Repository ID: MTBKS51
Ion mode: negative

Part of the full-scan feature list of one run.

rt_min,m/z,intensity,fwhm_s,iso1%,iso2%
15.85,264.165,2.5e1,7,-,-
15.85,381.276,2.2e1,9,-,-
15.85,155.868,1.9e1,4,-,-
15.85,1063.527,1.8e1,4,-,-
15.85,1019.665,1.6e1,3,-,-
15.86,1012.552,5.3e1,9,85,-
15.86,221.840,4.2e1,7,-,-
15.86,113.926,2.8e1,10,-,-
15.86,923.655,2.8e1,3,-,-
15.86,452.337,2.7e1,7,-,-
15.86,897.661,2.6e1,8,-,-
15.86,174.828,2.5e1,9,-,-
15.86,395.261,2.3e1,3,-,-
15.86,701.513,5.1e1,10,-,-
15.86,485.277,4.1e1,4,-,-
15.86,172.834,3.9e1,3,-,-
15.86,144.921,2.9e1,7,-,-
15.86,832.626,2.8e1,8,-,-
15.86,772.462,2.2e1,4,-,-
15.87,1029.563,4.5e1,3,-,-
15.87,155.864,1.9e1,7,-,-
15.88,668.506,1.2e1,3,-,-
15.89,200.855,5.1e1,26,-,-
15.89,485.290,4.9e1,14,-,-
15.89,930.695,4.5e1,6,-,-
15.89,871.640,3.6e1,6,-,-
15.89,1040.567,2.1e1,3,-,-
15.89,1016.605,2.0e1,2,-,-
15.89,925.671,1.9e1,4,-,-
15.89,703.514,1.7e1,4,-,-
15.90,486.297,2.6e1,4,-,-
15.90,118.898,1.5e1,5,-,-
15.90,969.631,1.3e1,3,-,-
15.91,713.479,4.3e1,4,-,-
15.91,831.622,4.3e1,13,-,-
15.91,164.836,3.9e1,7,-,-
15.91,913.663,2.9e1,10,-,-
15.91,325.186,2.6e1,8,-,-
15.91,527.441,1.9e1,5,-,-
15.92,627.435,3.5e1,6,-,-
